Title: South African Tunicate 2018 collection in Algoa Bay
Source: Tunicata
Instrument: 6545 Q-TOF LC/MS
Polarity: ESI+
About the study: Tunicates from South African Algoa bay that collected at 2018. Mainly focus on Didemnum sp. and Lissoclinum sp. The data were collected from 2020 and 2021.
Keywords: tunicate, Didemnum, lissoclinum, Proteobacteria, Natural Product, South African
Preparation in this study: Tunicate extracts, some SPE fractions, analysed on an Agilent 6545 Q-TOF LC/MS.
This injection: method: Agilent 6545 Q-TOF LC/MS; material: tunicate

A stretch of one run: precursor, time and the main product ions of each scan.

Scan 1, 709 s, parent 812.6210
81.0715 11
239.1803 2
291.1870 15
298.2728 5
307.2593 4
444.2895 18
457.2802 5
476.3102 6
561.4725 2
650.5730 8
651.5704 8
812.6203 100

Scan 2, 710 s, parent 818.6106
113.0205 1
636.1144 1
639.5676 1
659.5961 1
818.6097 100

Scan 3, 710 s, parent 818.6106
126.0300 2
141.0488 3
275.2294 2
316.1372 1
382.2524 2
390.2894 3
404.3454 2
480.2921 1
507.3926 1
558.3747 1
563.3242 1
636.4406 1
656.5585 2
657.5585 1
760.4804 1
761.5419 1
783.6018 1
818.6123 100

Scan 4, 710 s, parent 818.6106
83.0087 7
95.0095 22
96.0176 5
112.0113 9
113.0196 7
141.0496 6
148.1098 6
156.0398 9
185.0413 17
202.0450 15
390.3344 10
404.3508 16
405.3520 8
480.2926 11
481.2967 6
492.4029 5
494.3027 11
818.6124 100

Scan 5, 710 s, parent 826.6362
668.6186 2
826.6350 100

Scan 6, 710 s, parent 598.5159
598.5151 100
598.9640 1

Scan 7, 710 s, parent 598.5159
107.0866 27
260.1617 18
264.2664 22
278.1747 6
598.5178 100

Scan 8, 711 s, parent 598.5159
81.0684 1
97.1002 1
257.2251 1
286.2728 2
598.5170 100

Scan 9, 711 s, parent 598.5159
57.0703 100
57.0989 3
117.0688 94
180.0873 12

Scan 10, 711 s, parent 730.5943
337.2706 6
561.4670 4
614.5093 13
615.5120 17
653.5385 5
664.0525 4
698.5622 1
713.5957 2
730.5939 100

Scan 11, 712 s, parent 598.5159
60.0454 32
118.8861 8
222.1440 25
582.5554 7
598.5148 100

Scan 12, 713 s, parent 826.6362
495.3066 1
646.5692 1
654.5814 1
664.5897 1
826.6368 100

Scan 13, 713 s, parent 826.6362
173.0899 1
184.0733 1
307.2553 2
502.3226 1
517.3509 1
531.6809 1
628.5032 1
637.4860 1
644.5079 1
665.5798 2
690.4568 3
826.6361 100

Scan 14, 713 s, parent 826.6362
91.0539 3
107.0860 2
392.2907 4
477.1674 2
488.3159 1
503.3311 8
512.3112 9
517.3508 6
582.4004 1
596.4069 3
616.5079 7
620.5092 2
646.5815 2
647.5645 6
741.5821 2
808.6284 4
809.6317 3
826.6334 100

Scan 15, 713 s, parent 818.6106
649.4864 2
764.4989 1
818.6109 100

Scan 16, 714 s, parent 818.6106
69.0684 28
96.0170 32
109.0996 18
112.0475 9
186.9548 8
203.0522 40
215.0745 13
217.1950 18
271.1635 14
286.2249 10
314.2431 9
390.3312 12
404.3505 10
405.3440 8
461.3772 12
480.2875 26
640.5467 11
818.6119 100

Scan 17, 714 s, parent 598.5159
245.0611 44
245.0927 2
275.2211 17
316.2969 12
598.5139 100

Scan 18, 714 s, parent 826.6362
249.1495 1
452.3470 2
502.3329 1
810.6282 1
826.6377 100

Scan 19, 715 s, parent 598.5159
316.2972 4
317.2802 2
359.2567 1
598.5131 100

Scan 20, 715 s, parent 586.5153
105.0687 9
586.5162 100

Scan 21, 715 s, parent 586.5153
469.1803 9
543.7028 2
568.5314 2
586.5129 100

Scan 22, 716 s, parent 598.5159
145.1021 4
299.2692 5
303.2863 6
327.2297 2
328.3221 11
334.3080 2
582.5211 4
598.5127 100

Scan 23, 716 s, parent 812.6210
79.0135 7
115.0292 8
317.1707 2
361.1973 6
400.2184 6
474.2866 6
579.3628 8
584.5010 6
636.5746 9
665.2716 2
709.5923 6
777.6067 1
810.5082 1
812.6235 100

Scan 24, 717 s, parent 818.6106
641.5638 1
657.6078 2
665.4320 1
818.6095 100

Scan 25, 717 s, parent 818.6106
82.0637 6
84.0178 7
390.3301 3
480.2947 1
522.2994 3
524.3669 2
566.3239 4
634.4101 1
784.6609 3
788.5972 2
818.6087 100

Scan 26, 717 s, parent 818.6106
68.9933 13
83.0861 17
122.1034 15
145.1000 8
175.1132 6
185.0407 12
278.2062 5
316.1357 7
356.2595 6
404.3555 11
481.3009 5
484.3167 5
508.2902 23
638.5393 7
656.5679 8
658.5662 10
803.5937 16
818.6123 100

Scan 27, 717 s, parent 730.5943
287.1985 13
335.2867 6
433.2697 4
600.4360 5
615.5107 6
639.5123 6
641.5286 7
644.5521 13
649.4747 8
666.5444 6
668.5515 13
684.5527 8
685.5485 7
698.5731 19
699.5654 19
700.5823 13
701.5441 4
730.5939 100

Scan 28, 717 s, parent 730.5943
69.0700 40
118.0260 75
271.0530 74
301.2141 87
379.2489 48
516.4446 11
625.4791 9
630.5047 50
638.4954 15
659.5382 39
666.5378 22
667.5477 31
668.9442 20
685.5543 10
698.5798 100
699.5736 40
700.5770 36
702.5908 24

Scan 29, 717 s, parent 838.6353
203.0571 7
294.1653 3
354.2535 5
418.2310 6
419.2959 5
480.3594 8
528.3141 19
582.5195 3
618.5463 5
629.5688 6
651.4948 4
658.5695 8
712.5573 6
759.5823 9
805.5552 4
833.6110 1
838.6367 100

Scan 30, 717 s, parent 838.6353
82.0663 16
147.0836 5
194.1881 24
264.2664 9
264.7816 3
273.2420 6
350.1989 8
440.2400 6
484.3318 2
500.3233 14
501.3254 6
567.4066 12
588.3884 8
619.5833 11
658.5774 11
719.4877 12
720.4890 16
838.6385 100

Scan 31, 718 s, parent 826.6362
91.0544 3
380.1747 1
484.2805 1
502.3298 4
517.3486 1
656.4462 2
801.6184 1
826.6358 100

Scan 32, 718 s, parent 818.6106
187.0499 4
202.0439 5
404.3505 5
427.1559 5
463.2599 3
489.3549 5
494.3025 4
555.3643 3
638.5396 2
640.5566 4
656.5640 4
678.4124 3
762.6617 1
784.6064 3
818.6094 100

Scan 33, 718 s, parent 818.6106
84.0155 23
97.0221 39
106.0715 20
113.0179 22
157.0465 19
167.0283 18
185.0384 19
202.0434 76
360.3199 23
390.3321 11
405.3515 12
480.3021 10
495.3148 21
637.4531 10
641.5505 18
642.5809 11
800.5959 18
818.6151 100

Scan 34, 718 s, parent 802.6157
81.0722 4
186.0476 2
273.2179 2
287.2338 1
370.3625 5
466.4370 2
624.6024 1
625.5649 2
640.5248 1
642.5967 18
643.6042 5
644.6058 1
772.6078 3
802.6152 100

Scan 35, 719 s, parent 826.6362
287.2355 4
603.5499 1
647.5804 1
769.7550 2
824.5786 1
826.6355 100

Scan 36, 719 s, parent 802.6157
107.0866 2
177.1622 11
256.2111 5
271.2035 3
370.3672 1
518.4506 5
624.5340 2
624.6015 4
625.5888 2
640.5693 1
642.6017 23
643.6024 12
643.7306 1
644.6077 3
717.5549 6
802.6176 100

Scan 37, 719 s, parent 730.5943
404.7415 1
423.3227 5
614.5269 1
671.2068 2
686.5630 8
699.5729 4
730.5941 100

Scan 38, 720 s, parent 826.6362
375.2113 1
694.4644 1
826.6379 100

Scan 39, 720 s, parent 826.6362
124.0738 5
203.0523 3
418.3583 4
474.3053 2
484.2786 3
488.3141 5
489.3169 5
491.3240 2
502.3405 10
503.3285 3
504.3494 2
519.3661 1
532.3328 5
646.5657 4
647.5739 8
665.5875 5
666.5978 2
826.6378 100

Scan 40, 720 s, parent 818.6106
261.2184 9
261.2525 1
313.2698 5
404.3526 4
481.3037 3
482.3149 2
564.3713 2
592.4324 2
638.5486 6
657.5645 4
658.6013 2
714.5510 5
717.5453 3
774.5859 1
800.6182 3
818.6104 100

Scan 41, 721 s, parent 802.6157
276.2328 3
289.1674 8
533.3006 4
607.5757 2
624.5845 6
624.6277 6
642.5990 23
643.6072 2
644.8332 2
648.4691 2
699.4938 4
709.4929 3
788.4901 2
802.6149 100

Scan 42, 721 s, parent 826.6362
597.4851 1
823.3793 1
826.6367 100

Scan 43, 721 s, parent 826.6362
143.0846 1
312.2627 1
474.3015 1
488.3026 1
502.3311 1
530.3203 1
646.5685 1
648.5798 1
687.4905 1
792.6144 1
808.6236 1
826.6352 100

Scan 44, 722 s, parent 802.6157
60.0436 8
274.2273 9
275.2325 14
426.3881 1
503.3101 5
602.4090 5
606.5759 4
624.5912 23
625.5925 12
626.5920 2
639.4280 7
642.5649 9
642.6023 27
643.2722 1
643.6022 34
716.4960 5
787.6388 5
802.6165 100

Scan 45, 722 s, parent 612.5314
287.1540 4
331.2224 4
374.2640 5
415.2516 5
594.5925 1
595.5952 5
596.5424 2
612.5318 100

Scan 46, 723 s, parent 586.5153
81.0151 47
108.0816 90
280.1693 100
280.2149 4

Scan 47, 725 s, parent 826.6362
664.5897 1
826.6366 100

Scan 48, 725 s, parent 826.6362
502.3353 1
646.5748 2
780.5566 2
808.6306 1
826.6378 100

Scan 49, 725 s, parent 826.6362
149.1310 7
253.1021 11
256.2109 11
293.2422 3
455.2985 8
471.2899 3
474.6832 1
475.3046 15
485.1734 4
488.3193 10
489.3225 4
502.3312 5
664.5729 6
665.9968 2
782.4549 7
826.6370 100

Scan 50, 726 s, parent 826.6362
398.3621 2
604.5533 1
629.5541 2
826.6362 100

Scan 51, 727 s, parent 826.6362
561.4939 2
646.5817 3
826.6349 100

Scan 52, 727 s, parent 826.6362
454.3866 2
826.6351 100

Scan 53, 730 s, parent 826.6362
229.1919 1
385.3506 2
792.5649 1
808.6112 2
826.6335 100

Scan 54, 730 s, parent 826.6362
433.9421 1
502.3322 9
575.4776 4
647.5807 3
810.6485 4
826.6353 100

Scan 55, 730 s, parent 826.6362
94.0646 3
176.0528 1
441.2957 3
474.2993 15
488.3187 18
504.4365 3
665.5810 2
826.6340 100

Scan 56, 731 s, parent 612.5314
60.0441 33
71.0843 7
109.0994 14
167.0902 7
167.1155 1
201.1595 22
248.1983 13
254.2455 6
268.2658 14
268.3206 1
272.2511 6
274.2511 20
279.2165 13
282.2725 10
348.3273 9
612.5317 100

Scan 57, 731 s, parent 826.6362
489.3240 1
654.5674 1
826.6362 100

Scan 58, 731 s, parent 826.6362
80.0483 5
185.0396 4
194.2027 1
516.3067 5
646.5767 2
810.6591 1
826.6372 100

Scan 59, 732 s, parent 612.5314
77.0371 1
236.2305 1
271.2397 3
329.2260 1
356.2596 1
517.3386 2
597.5291 1
597.5702 4
612.5330 100

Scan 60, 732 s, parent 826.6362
291.1933 4
397.1866 1
431.2097 2
489.3794 3
616.5602 4
646.5817 1
648.5553 3
664.5897 2
809.5007 1
826.6332 100

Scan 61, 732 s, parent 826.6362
181.1602 2
488.3117 4
517.3557 1
519.3811 1
557.0070 1
633.3485 3
650.7944 1
664.5984 3
809.6292 1
826.6357 100

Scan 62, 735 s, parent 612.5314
160.1136 2
163.1460 1
195.1727 2
229.1939 1
260.2368 1
300.2003 1
431.3200 3
596.5515 2
612.5312 100

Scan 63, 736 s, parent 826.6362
588.4294 7
746.5779 3
808.5134 2
826.6355 100

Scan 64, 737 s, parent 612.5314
86.0593 59
236.2343 19
291.2664 34
612.5293 100

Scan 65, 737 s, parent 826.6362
632.5962 5
632.6243 2
639.4446 1
824.4586 1
826.6354 100

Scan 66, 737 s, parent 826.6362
109.0626 3
256.2308 2
263.1771 5
336.1678 4
428.3703 1
460.3925 1
466.8568 7
556.3932 1
809.6814 1
826.6364 100

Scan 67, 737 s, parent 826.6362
149.0923 16
185.0400 29
185.0682 3
322.2700 25
455.2992 18
460.2805 7
471.2899 6
488.3244 8
502.3363 30
606.5654 9
647.5723 35
809.6455 4
826.6353 100

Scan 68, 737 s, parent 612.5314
93.0712 1
94.0646 5
164.1524 2
259.2088 2
452.4045 2
594.5251 3
612.5318 100

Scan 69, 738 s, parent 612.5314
83.0863 51
112.0838 100
112.1138 4
236.2450 25

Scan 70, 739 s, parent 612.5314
250.2500 4
254.2510 2
257.1906 1
273.2171 2
283.1960 1
288.2613 2
596.5556 1
612.5312 100

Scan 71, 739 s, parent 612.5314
95.0837 32
121.0992 11
123.1161 32
259.2307 24
612.5345 100

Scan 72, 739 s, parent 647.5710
100.0742 21
171.1142 13
177.1594 13
236.2005 23
248.1979 18
263.2358 15
276.2247 23
297.2526 12
314.2492 13
315.2493 15
571.5189 19
587.5471 31
599.5517 12
618.5115 12
629.5629 22
630.5643 16
631.5610 15
647.5682 100

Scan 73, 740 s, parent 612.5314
153.0737 1
594.5481 1
612.5315 100

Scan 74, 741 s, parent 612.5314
109.1008 7
110.0176 8
120.0398 7
125.0439 9
138.0646 12
139.0594 4
227.1125 7
249.1979 9
264.1872 1
304.2668 3
335.2742 5
417.3526 5
612.5299 100
